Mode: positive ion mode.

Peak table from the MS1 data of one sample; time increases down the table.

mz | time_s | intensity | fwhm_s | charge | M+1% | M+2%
489.258 | 776 | 1.4e1 | 5 | - | - | -
156.995 | 777 | 1.4e1 | 7 | - | - | -
339.167 | 777 | 1.3e1 | 4 | - | - | -
491.285 | 778 | 2.7e1 | 5 | - | - | -
338.276 | 779 | 5.2e1 | 14 | - | - | -
182.971 | 779 | 3.5e1 | 6 | - | - | -
101.070 | 779 | 1.5e1 | 3 | - | - | -
491.279 | 779 | 4.1e1 | 12 | - | - | -
565.207 | 779 | 3.4e1 | 7 | 1 | 38 | -
137.964 | 779 | 1.7e1 | 2 | - | - | -
140.958 | 779 | 1.3e1 | 4 | - | - | -
896.518 | 780 | 1.9e1 | 3 | - | - | -
243.886 | 781 | 2.5e1 | 10 | - | - | -
546.311 | 781 | 2.0e1 | 5 | - | - | -
145.956 | 781 | 1.4e1 | 3 | - | - | -
465.215 | 781 | 3.1e1 | 8 | 1 | 45 | -
334.314 | 782 | 2.7e1 | 4 | - | - | -
510.337 | 782 | 4.5e1 | 5 | - | - | -
497.304 | 783 | 1.3e1 | 3 | - | - | -
143.961 | 783 | 5.4e1 | 9 | - | - | -
711.474 | 783 | 4.8e1 | 9 | - | - | -
549.414 | 783 | 3.4e1 | 6 | - | - | -
693.454 | 784 | 1.5e1 | 8 | - | - | -
422.276 | 784 | 1.4e1 | 10 | - | - | -
873.533 | 784 | 3.1e1 | 6 | - | - | -
896.511 | 784 | 3.0e1 | 3 | - | - | -
532.412 | 784 | 2.8e1 | 5 | - | - | -
165.990 | 784 | 2.2e1 | 11 | - | - | -
565.219 | 784 | 1.8e1 | 4 | - | - | -
712.465 | 784 | 1.6e1 | 3 | - | - | -
465.726 | 784 | 1.5e1 | 3 | - | - | -
182.968 | 785 | 3.8e1 | 5 | - | - | -
137.969 | 785 | 1.6e1 | 10 | - | - | -
145.955 | 786 | 2.2e1 | 6 | - | - | -
100.013 | 786 | 1.5e1 | 18 | - | - | -
659.373 | 786 | 1.4e1 | 3 | - | - | -
140.998 | 787 | 3.8e1 | 8 | - | - | -
101.072 | 787 | 1.4e1 | 9 | - | - | -
747.434 | 788 | 1.4e1 | 6 | - | - | -
465.223 | 788 | 2.7e1 | 5 | - | - | -
531.405 | 789 | 4.6e1 | 6 | - | - | -
545.381 | 789 | 2.9e1 | 12 | - | - | -
141.962 | 789 | 4.5e1 | 5 | - | - | -
896.512 | 789 | 2.6e1 | 5 | - | - | -
711.461 | 789 | 2.2e1 | 6 | - | - | -
335.255 | 789 | 2.0e1 | 8 | - | - | -
890.541 | 790 | 1.7e1 | 6 | - | - | -
873.525 | 790 | 1.4e1 | 3 | - | - | -
353.269 | 790 | 2.3e1 | 3 | - | - | -
279.200 | 791 | 2.0e1 | 5 | - | - | -
489.168 | 791 | 1.3e1 | 3 | - | - | -
421.274 | 792 | 3.4e1 | 6 | - | - | -
223.991 | 792 | 2.0e1 | 4 | - | - | -
128.952 | 792 | 1.8e1 | 8 | - | - | -
143.962 | 792 | 4.8e1 | 17 | - | - | -
115.967 | 792 | 2.9e1 | 15 | - | - | -
101.074 | 792 | 1.6e1 | 4 | - | - | -
156.996 | 794 | 1.4e1 | 9 | - | - | -
419.267 | 794 | 2.0e1 | 4 | - | - | -
463.311 | 794 | 1.5e1 | 5 | - | - | -
142.993 | 795 | 1.5e1 | 3 | - | - | -
457.232 | 796 | 6.2e1 | 16 | - | - | -
141.962 | 797 | 3.6e1 | 5 | - | - | -
284.914 | 797 | 1.7e1 | 6 | - | - | -
158.965 | 797 | 2.8e1 | 20 | - | - | -
493.173 | 797 | 2.3e1 | 4 | - | - | -
128.958 | 797 | 1.4e1 | 6 | - | - | -
458.237 | 798 | 1.8e1 | 7 | - | - | -
435.252 | 798 | 5.4e1 | 15 | - | - | -
421.273 | 798 | 1.9e1 | 13 | - | - | -
186.983 | 799 | 3.1e1 | 5 | - | - | -
140.998 | 799 | 2.9e1 | 3 | - | - | -
457.238 | 799 | 6.0e1 | 4 | - | - | -
491.170 | 800 | 4.3e1 | 10 | - | - | -
145.957 | 800 | 1.9e1 | 4 | - | - | -
263.240 | 801 | 3.6e1 | 13 | - | - | -
182.963 | 801 | 3.2e1 | 6 | - | - | -
241.887 | 801 | 2.8e1 | 5 | - | - | -
143.963 | 802 | 4.1e1 | 3 | - | - | -
142.996 | 802 | 1.6e1 | 5 | - | - | -
137.966 | 802 | 1.5e1 | 14 | - | - | -
140.995 | 803 | 3.4e1 | 21 | - | - | -
243.884 | 803 | 2.7e1 | 12 | - | - | -
165.984 | 803 | 2.0e1 | 3 | - | - | -
112.516 | 803 | 2.5e1 | 3 | - | - | -
338.275 | 804 | 4.1e1 | 4 | - | - | -
186.977 | 804 | 3.2e1 | 5 | - | - | -
491.169 | 804 | 2.8e1 | 9 | - | - | -
353.270 | 805 | 2.9e1 | 7 | - | - | -
223.991 | 805 | 2.6e1 | 9 | - | - | -
241.889 | 805 | 2.5e1 | 7 | - | - | -
165.990 | 805 | 2.2e1 | 19 | - | - | -
284.913 | 805 | 2.0e1 | 4 | - | - | -
353.263 | 806 | 2.9e1 | 4 | - | - | -
506.259 | 807 | 5.1e1 | 5 | - | - | -
466.272 | 807 | 3.8e1 | 4 | - | - | -
336.328 | 807 | 3.2e1 | 4 | - | - | -
141.962 | 807 | 5.0e1 | 11 | - | - | -
243.889 | 807 | 2.3e1 | 5 | - | - | -
270.099 | 808 | 4.4e1 | 4 | - | - | -
987.530 | 808 | 1.6e1 | 2 | - | - | -
143.960 | 809 | 4.4e1 | 6 | - | - | -
509.283 | 809 | 2.4e1 | 3 | - | - | -
117.960 | 809 | 1.6e1 | 10 | - | - | -
241.884 | 809 | 2.7e1 | 6 | - | - | -
536.185 | 810 | 3.4e1 | 6 | - | - | -
111.120 | 811 | 1.6e1 | 6 | - | - | -
338.273 | 811 | 3.1e1 | 4 | - | - | -
531.260 | 811 | 2.3e1 | 5 | - | - | -
263.240 | 811 | 2.1e1 | 5 | - | - | -
473.265 | 812 | 3.7e1 | 6 | - | - | -
580.217 | 812 | 1.4e1 | 6 | - | - | -
492.269 | 812 | 1.4e1 | 6 | - | - | -
506.250 | 813 | 5.8e1 | 5 | - | - | -
165.985 | 813 | 1.6e1 | 5 | - | - | -
142.990 | 813 | 1.4e1 | 7 | - | - | -
491.278 | 813 | 5.0e1 | 12 | - | - | -
241.887 | 813 | 2.5e1 | 3 | - | - | -
270.600 | 813 | 2.1e1 | 3 | - | - | -
509.293 | 814 | 3.7e1 | 4 | - | - | -
186.978 | 814 | 3.4e1 | 8 | - | - | -
223.989 | 814 | 2.4e1 | 14 | - | - | -
339.294 | 814 | 2.0e1 | 5 | - | - | -
1019.453 | 814 | 1.8e1 | 5 | - | - | -
143.963 | 814 | 4.5e1 | 12 | - | - | -
243.884 | 814 | 2.6e1 | 9 | - | - | -
263.235 | 814 | 2.4e1 | 5 | - | - | -
291.611 | 815 | 3.1e1 | 3 | - | - | -
270.595 | 815 | 2.1e1 | 5 | - | - | -
538.189 | 816 | 4.7e1 | 12 | - | - | -
271.095 | 816 | 3.8e1 | 11 | - | - | -
473.270 | 816 | 3.6e1 | 4 | - | - | -
1021.459 | 816 | 4.4e1 | 6 | - | - | -
300.976 | 816 | 4.3e1 | 5 | 1 | 14 | -
711.211 | 816 | 3.8e1 | 8 | - | - | -
336.330 | 816 | 3.5e1 | 5 | - | - | -
509.285 | 816 | 3.1e1 | 9 | - | - | -
1023.447 | 816 | 2.7e1 | 6 | - | - | -
639.128 | 816 | 2.5e1 | 8 | - | - | -
142.994 | 816 | 1.7e1 | 10 | - | - | -
607.171 | 816 | 1.6e1 | 3 | - | - | -
894.490 | 816 | 1.4e1 | 7 | - | - | -
578.196 | 817 | 3.9e1 | 13 | 1 | 52 | -
947.511 | 817 | 2.6e1 | 6 | - | - | -
528.333 | 817 | 2.0e1 | 3 | - | - | -
641.108 | 817 | 1.7e1 | 5 | - | - | -
511.224 | 817 | 4.3e1 | 9 | - | - | -
1022.475 | 817 | 2.7e1 | 4 | - | - | -
457.233 | 817 | 2.5e1 | 3 | - | - | -
780.323 | 817 | 1.4e1 | 5 | - | - | -
344.008 | 818 | 1.4e1 | 8 | - | - | -
538.693 | 818 | 1.3e1 | 5 | - | - | -
536.191 | 818 | 5.0e1 | 15 | - | - | -
987.515 | 818 | 4.8e1 | 7 | 1 | 72 | -
467.275 | 818 | 2.9e1 | 3 | - | - | -
917.518 | 818 | 2.9e1 | 11 | - | - | -
484.281 | 818 | 2.9e1 | 12 | - | - | -
511.734 | 818 | 2.7e1 | 5 | - | - | -
291.113 | 818 | 2.4e1 | 15 | - | - | -
304.975 | 819 | 3.9e1 | 18 | - | - | -
539.689 | 819 | 2.3e1 | 5 | - | - | -
165.986 | 819 | 1.9e1 | 4 | - | - | -
713.200 | 819 | 1.8e1 | 5 | - | - | -
536.180 | 819 | 3.9e1 | 3 | - | - | -
243.891 | 819 | 2.5e1 | 3 | - | - | -
140.955 | 819 | 1.3e1 | 6 | - | - | -
271.096 | 820 | 4.3e1 | 11 | - | - | -
241.883 | 820 | 2.3e1 | 10 | - | - | -
947.528 | 820 | 2.1e1 | 4 | 1 | 67 | -
269.097 | 820 | 2.0e1 | 9 | 2 | 25 | -
540.191 | 820 | 6.2e1 | 13 | - | - | -
300.979 | 820 | 4.8e1 | 3 | - | - | -
537.692 | 820 | 1.5e1 | 5 | - | - | -
565.196 | 820 | 1.4e1 | 4 | - | - | -
291.607 | 821 | 3.8e1 | 6 | - | - | -
534.280 | 821 | 3.4e1 | 7 | - | - | -
491.279 | 821 | 2.4e1 | 4 | - | - | -
340.361 | 821 | 1.6e1 | 5 | - | - | -
243.885 | 822 | 3.1e1 | 4 | - | - | -
182.959 | 822 | 2.5e1 | 4 | - | - | -
639.120 | 822 | 2.6e1 | 8 | - | - | -
491.173 | 822 | 2.3e1 | 8 | - | - | -
448.259 | 823 | 4.4e1 | 2 | - | - | -
1021.450 | 823 | 1.6e1 | 2 | - | - | -
417.247 | 824 | 5.7e1 | 4 | - | - | -
277.220 | 825 | 3.8e1 | 6 | - | - | -
113.014 | 827 | 3.6e1 | 12 | - | - | -
165.993 | 827 | 2.5e1 | 6 | - | - | -
457.236 | 827 | 2.8e1 | 6 | - | - | -
319.303 | 827 | 1.7e1 | 7 | - | - | -
578.191 | 827 | 1.7e1 | 3 | - | - | -
143.961 | 828 | 5.0e1 | 15 | - | - | -
290.612 | 828 | 3.4e1 | 5 | - | - | -
319.299 | 828 | 2.9e1 | 5 | - | - | -
539.186 | 828 | 4.7e1 | 4 | - | - | -
245.880 | 829 | 1.6e1 | 11 | - | - | -
137.967 | 829 | 1.4e1 | 5 | - | - | -
101.009 | 830 | 1.3e1 | 13 | - | - | -
417.242 | 831 | 5.2e1 | 17 | - | - | -
142.988 | 831 | 1.8e1 | 3 | - | - | -
